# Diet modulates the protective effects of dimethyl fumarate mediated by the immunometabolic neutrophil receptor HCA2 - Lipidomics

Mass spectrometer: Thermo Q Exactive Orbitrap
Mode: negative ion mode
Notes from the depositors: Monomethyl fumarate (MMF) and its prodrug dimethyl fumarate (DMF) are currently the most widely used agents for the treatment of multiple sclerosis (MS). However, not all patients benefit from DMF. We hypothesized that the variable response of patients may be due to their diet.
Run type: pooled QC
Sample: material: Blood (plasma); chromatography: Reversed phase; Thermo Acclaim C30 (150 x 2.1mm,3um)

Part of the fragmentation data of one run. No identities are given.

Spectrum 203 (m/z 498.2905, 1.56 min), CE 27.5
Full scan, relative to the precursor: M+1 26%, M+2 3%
51.9710 | 2;
53.0626 | 2;
91.9723 | 3;
91.9776 | 5;
192.9436 | 2;
406.8405 | 3;
498.2896 | 100

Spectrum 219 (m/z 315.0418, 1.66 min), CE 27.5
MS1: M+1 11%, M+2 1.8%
53.0706 | 1;
64.0064 | 1;
91.9754 | 3;
271.0510 | 12;
275.2423 | 2;
289.0637 | 3;
315.0417 | 100

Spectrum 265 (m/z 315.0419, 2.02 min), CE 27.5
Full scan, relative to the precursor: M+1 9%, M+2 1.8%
69.9679 | 1;
70.9226 | 2;
79.9296 | 2;
91.9744 | 4;
145.9931 | 1;
148.0655 | 2;
178.8848 | 2;
199.0316 | 2;
271.0516 | 10;
289.0619 | 3;
315.0417 | 100

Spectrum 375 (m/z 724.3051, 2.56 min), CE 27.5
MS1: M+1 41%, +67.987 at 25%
91.9729 | 100;
101.0438 | 49;
104.9173 | 46;
378.0616 | 51;
419.9554 | 62;
617.3353 | 53

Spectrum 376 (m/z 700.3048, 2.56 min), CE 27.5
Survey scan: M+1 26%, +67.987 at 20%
62.9936 | 21;
91.9756 | 100;
171.0931 | 25;
306.0459 | 24

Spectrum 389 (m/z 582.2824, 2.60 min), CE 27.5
61.9883 | 66;
91.9762 | 60;
152.9969 | 59;
213.2679 | 29;
225.8121 | 30;
283.2435 | 56;
327.2334 | 100;
489.9408 | 35;
497.3451 | 34

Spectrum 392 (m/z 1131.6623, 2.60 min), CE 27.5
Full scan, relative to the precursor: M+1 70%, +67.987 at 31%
91.9734 | 13;
106.0206 | 9;
144.0881 | 10;
224.0713 | 13;
279.2342 | 12;
303.2332 | 100;
322.0752 | 11;
380.2170 | 11;
528.3095 | 87

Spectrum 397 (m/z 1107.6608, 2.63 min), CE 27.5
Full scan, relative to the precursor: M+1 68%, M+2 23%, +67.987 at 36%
91.9753 | 6;
224.0694 | 10;
242.0819 | 10;
279.2330 | 100;
303.2332 | 90;
406.1856 | 4;
504.3104 | 87;
528.3098 | 77;
636.2496 | 5

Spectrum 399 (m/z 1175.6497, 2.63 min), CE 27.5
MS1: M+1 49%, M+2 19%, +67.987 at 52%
84.9712 | 8;
91.9744 | 28;
106.0073 | 8;
112.9870 | 100;
145.8234 | 9;
509.6595 | 12;
557.0470 | 10;
847.8809 | 11

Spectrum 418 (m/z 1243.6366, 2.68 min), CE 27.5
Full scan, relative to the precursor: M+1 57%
91.9749 | 100;
94.9859 | 11;
112.9870 | 38;
173.2177 | 13;
182.8964 | 11;
532.2653 | 14;
555.0964 | 14

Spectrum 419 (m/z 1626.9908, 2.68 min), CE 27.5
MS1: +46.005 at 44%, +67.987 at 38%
138.8880 | 26;
140.6795 | 25;
149.7758 | 27;
153.3669 | 30;
166.1506 | 32;
166.4089 | 31;
250.3530 | 36;
279.2326 | 68;
449.2330 | 39;
504.3119 | 100;
692.7021 | 44

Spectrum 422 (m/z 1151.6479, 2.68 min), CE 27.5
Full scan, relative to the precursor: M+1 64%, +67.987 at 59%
91.9727 | 11;
91.9777 | 10;
112.9871 | 100;
212.7815 | 5;
279.2328 | 10;
374.1186 | 6;
386.0775 | 7;
386.3308 | 6;
504.3106 | 21;
548.8797 | 6;
918.9929 | 8

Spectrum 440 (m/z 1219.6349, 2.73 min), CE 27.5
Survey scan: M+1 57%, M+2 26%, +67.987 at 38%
91.9742 | 92;
112.9871 | 100;
151.8567 | 12;
191.2451 | 11;
199.1626 | 10;
330.1136 | 11;
430.4677 | 13;
468.7344 | 13;
868.0716 | 11;
943.2194 | 11

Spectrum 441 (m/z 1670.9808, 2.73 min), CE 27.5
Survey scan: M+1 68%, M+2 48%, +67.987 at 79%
131.5354 | 57;
143.4532 | 58;
189.2538 | 70;
284.7794 | 78;
318.0690 | 73;
320.0326 | 84;
336.8929 | 100;
415.6687 | 85

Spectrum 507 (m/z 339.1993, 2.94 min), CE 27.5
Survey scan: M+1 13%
91.9741 | 2;
104.0161 | 2;
183.0135 | 3;
339.2000 | 100

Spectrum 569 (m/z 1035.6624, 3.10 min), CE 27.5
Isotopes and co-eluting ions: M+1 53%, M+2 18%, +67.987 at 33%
224.0697 | 8;
255.2334 | 89;
480.3100 | 100

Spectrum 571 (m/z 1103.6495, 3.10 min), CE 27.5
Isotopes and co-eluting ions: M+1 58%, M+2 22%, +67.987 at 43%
91.9741 | 15;
112.9872 | 100;
255.2346 | 11;
472.8751 | 4;
480.3078 | 16;
578.0286 | 3

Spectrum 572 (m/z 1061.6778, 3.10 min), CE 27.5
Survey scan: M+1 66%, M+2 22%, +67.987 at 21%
91.9764 | 31;
255.2332 | 55;
281.2488 | 100;
369.1649 | 6;
480.3117 | 53;
487.3670 | 6;
506.3265 | 45;
524.7168 | 6;
590.4315 | 5;
1059.5613 | 7

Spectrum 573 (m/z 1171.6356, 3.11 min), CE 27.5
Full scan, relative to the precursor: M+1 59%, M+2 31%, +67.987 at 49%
91.9749 | 40;
112.9873 | 100;
180.9737 | 5;
248.0839 | 4;
276.1549 | 5;
309.6913 | 5;
320.3422 | 5;
480.3040 | 6;
754.6008 | 6;
844.1558 | 5

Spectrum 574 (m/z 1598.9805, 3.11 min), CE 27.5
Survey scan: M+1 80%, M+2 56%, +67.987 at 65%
112.9872 | 100;
114.5195 | 12;
135.7023 | 12;
146.6708 | 15;
147.9624 | 14;
182.1813 | 14;
191.3622 | 15;
206.8506 | 17;
255.2331 | 46;
271.0146 | 17;
272.2121 | 17;
283.0689 | 18;
363.8663 | 19;
381.9358 | 22;
480.3112 | 77;
500.8540 | 24;
656.8145 | 23;
1153.6528 | 25

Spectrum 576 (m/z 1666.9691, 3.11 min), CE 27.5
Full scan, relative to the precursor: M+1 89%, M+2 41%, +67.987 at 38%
139.4116 | 50;
176.3838 | 57;
188.1356 | 64;
214.3263 | 65;
360.0150 | 88;
423.1279 | 77;
480.3121 | 94;
943.1841 | 93;
1471.4512 | 100

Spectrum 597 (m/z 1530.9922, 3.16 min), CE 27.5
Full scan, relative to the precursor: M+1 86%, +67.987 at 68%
106.1906 | 5;
119.9296 | 6;
214.0790 | 6;
224.0714 | 5;
255.2331 | 86;
276.5346 | 5;
412.2455 | 6;
480.3095 | 100;
505.8592 | 6;
616.4053 | 6;
728.2674 | 7

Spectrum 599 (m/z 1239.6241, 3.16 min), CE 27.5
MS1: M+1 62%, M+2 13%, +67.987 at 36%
86.9262 | 12;
91.9718 | 38;
91.9782 | 47;
112.9872 | 100;
139.9788 | 13;
180.9729 | 15;
203.9664 | 13;
389.7803 | 13;
553.6019 | 14;
626.9448 | 14;
759.9772 | 15;
1185.8192 | 14;
1214.5958 | 17

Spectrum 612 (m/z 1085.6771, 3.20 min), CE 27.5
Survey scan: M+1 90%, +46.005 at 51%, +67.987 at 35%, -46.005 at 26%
91.9767 | 47;
159.9676 | 34;
255.2345 | 84;
290.3613 | 36;
305.2497 | 100;
474.1756 | 42;
480.3081 | 84;
530.3248 | 84;
631.0167 | 41;
1017.1303 | 47

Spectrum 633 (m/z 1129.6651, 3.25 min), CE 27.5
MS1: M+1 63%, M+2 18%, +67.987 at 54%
91.9753 | 85;
106.8529 | 11;
112.9871 | 100;
244.1142 | 11;
259.7855 | 12;
336.8117 | 13;
416.0624 | 14;
449.4651 | 12;
494.6747 | 14;
506.3234 | 13;
548.2682 | 15;
634.6285 | 14;
650.8635 | 16

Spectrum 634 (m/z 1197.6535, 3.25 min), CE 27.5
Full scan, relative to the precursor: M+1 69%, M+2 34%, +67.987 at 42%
82.9235 | 13;
87.0593 | 13;
91.9745 | 92;
112.9872 | 100;
126.0523 | 13;
132.1170 | 17;
220.8228 | 17

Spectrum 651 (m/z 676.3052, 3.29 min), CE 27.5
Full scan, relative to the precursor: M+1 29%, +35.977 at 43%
86.2507 | 25;
91.9753 | 100;
114.6198 | 28;
523.5331 | 30

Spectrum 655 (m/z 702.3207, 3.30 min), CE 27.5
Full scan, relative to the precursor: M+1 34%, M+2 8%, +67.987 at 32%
56.8902 | 21;
91.9753 | 100;
110.0434 | 26;
131.8214 | 26;
282.1890 | 28

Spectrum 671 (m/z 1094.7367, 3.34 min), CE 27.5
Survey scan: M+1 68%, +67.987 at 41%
75.9912 | 33;
91.9767 | 100;
137.0236 | 36;
281.2475 | 54;
288.2932 | 83;
407.5010 | 38;
502.4184 | 39;
506.3246 | 83;
513.3749 | 49;
625.7083 | 43

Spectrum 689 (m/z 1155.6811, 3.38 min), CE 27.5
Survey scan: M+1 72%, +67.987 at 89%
91.9730 | 64;
91.9779 | 60;
110.9740 | 43;
112.9871 | 100;
135.9451 | 37;
167.8247 | 44;
238.0059 | 42;
265.1165 | 44;
346.2874 | 50;
351.2039 | 57;
389.6945 | 50;
452.0645 | 55;
573.5332 | 48;
636.0233 | 58;
813.5175 | 47;
1131.7407 | 46

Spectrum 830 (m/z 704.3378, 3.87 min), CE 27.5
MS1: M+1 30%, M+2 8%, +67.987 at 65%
71.9622 | 28;
83.8895 | 28;
91.9731 | 99;
112.9875 | 100;
683.5977 | 36

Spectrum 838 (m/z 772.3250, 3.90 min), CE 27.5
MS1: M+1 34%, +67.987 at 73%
71.0062 | 34;
91.9755 | 48;
112.9877 | 100;
199.7779 | 51;
270.0273 | 42;
276.2329 | 43;
335.6604 | 39;
555.2159 | 43

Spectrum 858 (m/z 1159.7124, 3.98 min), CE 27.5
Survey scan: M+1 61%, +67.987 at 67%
91.9730 | 13;
112.9871 | 100;
283.2654 | 17;
508.3428 | 19;
546.9598 | 3;
741.0658 | 3

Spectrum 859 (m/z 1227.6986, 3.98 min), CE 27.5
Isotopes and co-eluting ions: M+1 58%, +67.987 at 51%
91.9742 | 17;
112.9872 | 100;
153.8324 | 3;
180.9740 | 6;
283.2650 | 4;
508.3392 | 7;
660.9468 | 3

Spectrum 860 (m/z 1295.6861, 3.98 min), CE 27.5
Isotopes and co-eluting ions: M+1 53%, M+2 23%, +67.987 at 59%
91.9764 | 32;
112.9872 | 100;
180.9734 | 12;
441.8367 | 5;
617.6416 | 7

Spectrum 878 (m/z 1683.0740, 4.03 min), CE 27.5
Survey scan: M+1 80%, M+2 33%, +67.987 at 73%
133.4490 | 22;
181.3602 | 26;
251.1623 | 33;
277.8996 | 32;
283.2642 | 74;
287.7879 | 32;
326.6981 | 32;
376.4336 | 37;
385.1938 | 37;
491.1428 | 45;
508.3428 | 100;
669.6058 | 48

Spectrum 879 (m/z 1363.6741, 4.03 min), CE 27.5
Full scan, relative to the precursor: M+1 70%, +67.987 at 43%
112.9872 | 100;
149.1234 | 15;
180.9747 | 34;
248.9615 | 17;
304.9184 | 13;
351.9218 | 15;
520.3128 | 16;
671.1724 | 14;
687.7326 | 15;
861.1036 | 15;
1059.7133 | 15;
1121.4863 | 17

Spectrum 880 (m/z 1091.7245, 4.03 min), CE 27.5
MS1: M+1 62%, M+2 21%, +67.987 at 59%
91.9718 | 4;
91.9783 | 5;
224.0700 | 7;
283.2645 | 86;
508.3412 | 100

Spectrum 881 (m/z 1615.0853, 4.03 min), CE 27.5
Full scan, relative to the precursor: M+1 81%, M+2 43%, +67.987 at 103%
112.4704 | 5;
127.5191 | 4;
128.0682 | 4;
134.1535 | 4;
237.0800 | 7;
240.6466 | 6;
283.2643 | 77;
504.9757 | 7;
508.3407 | 100;
589.0490 | 9;
705.4278 | 9;
780.1323 | 9;
1076.4067 | 11

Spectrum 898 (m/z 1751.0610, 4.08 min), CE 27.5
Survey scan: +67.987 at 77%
153.5364 | 46;
188.1229 | 54;
301.0059 | 61;
332.8096 | 62;
414.4641 | 79;
749.3076 | 99;
1162.9392 | 97;
1444.8922 | 100

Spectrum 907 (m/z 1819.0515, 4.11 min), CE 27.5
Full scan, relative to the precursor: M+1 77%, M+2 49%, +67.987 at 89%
146.2502 | 54;
189.3454 | 77;
218.3893 | 66;
232.4592 | 69;
285.1906 | 75;
402.1166 | 92;
500.8138 | 100

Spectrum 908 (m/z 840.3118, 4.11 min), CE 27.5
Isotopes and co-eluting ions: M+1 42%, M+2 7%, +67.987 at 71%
75.0413 | 27;
91.9717 | 65;
91.9779 | 92;
112.9871 | 100;
122.8905 | 31;
180.9739 | 32;
211.8485 | 29;
404.9699 | 32;
748.4539 | 38

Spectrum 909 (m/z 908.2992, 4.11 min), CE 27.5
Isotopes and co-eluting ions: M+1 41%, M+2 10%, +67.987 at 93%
76.0420 | 15;
91.9753 | 82;
108.9761 | 15;
112.9872 | 100;
147.1938 | 16;
180.9729 | 20;
248.9602 | 32;
483.8180 | 19;
561.3326 | 18;
866.7215 | 18

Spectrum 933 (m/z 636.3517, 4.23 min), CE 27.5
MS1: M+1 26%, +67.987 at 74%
61.0000 | 34;
91.9740 | 100;
146.8835 | 50;
153.1487 | 49;
276.0346 | 40;
304.9945 | 44;
494.1872 | 44

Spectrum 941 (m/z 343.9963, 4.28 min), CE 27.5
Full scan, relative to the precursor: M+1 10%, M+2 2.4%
91.9734 | 30;
91.9782 | 23;
104.9293 | 18;
158.9641 | 24;
211.1203 | 20;
227.9837 | 41;
245.9939 | 31;
256.0162 | 36;
300.0045 | 100;
343.9945 | 61

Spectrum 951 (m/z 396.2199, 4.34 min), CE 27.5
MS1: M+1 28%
56.0162 | 3;
69.9708 | 3;
91.9759 | 6;
149.9811 | 4;
303.3608 | 4;
380.8699 | 4;
396.2181 | 100

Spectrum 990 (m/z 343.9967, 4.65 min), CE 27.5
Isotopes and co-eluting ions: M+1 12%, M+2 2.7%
53.9072 | 14;
56.9965 | 16;
91.9755 | 39;
158.9644 | 19;
190.0723 | 22;
227.9840 | 19;
256.0151 | 53;
278.9590 | 21;
300.0050 | 100;
343.9948 | 53

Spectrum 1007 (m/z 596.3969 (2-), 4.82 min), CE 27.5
91.9713 | 4;
91.9767 | 12;
142.8967 | 4;
224.0698 | 8;
242.1803 | 4;
244.4511 | 5;
277.7782 | 4;
311.2958 | 100;
509.3803 | 5;
536.3729 | 65;
553.4321 | 4;
1045.8596 | 4;
1108.7323 | 4;
1134.5881 | 5;
1135.3606 | 6

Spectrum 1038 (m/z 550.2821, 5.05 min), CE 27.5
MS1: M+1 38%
61.9884 | 4;
91.9724 | 4;
91.9784 | 4;
96.9612 | 8;
465.2362 | 3;
465.3042 | 100;
550.2832 | 19

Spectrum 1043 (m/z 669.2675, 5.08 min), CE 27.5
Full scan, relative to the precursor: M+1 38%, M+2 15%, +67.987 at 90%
57.0674 | 4;
91.9731 | 16;
165.8814 | 5;
181.0484 | 4;
183.9808 | 5;
465.3046 | 100;
533.2930 | 8

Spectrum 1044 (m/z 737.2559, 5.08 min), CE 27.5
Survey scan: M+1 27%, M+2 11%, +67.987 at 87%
91.9731 | 9;
91.9790 | 7;
112.9870 | 3;
316.3765 | 4;
350.3221 | 4;
383.9655 | 4;
412.9303 | 4;
465.3048 | 100;
477.2920 | 4;
533.2929 | 12
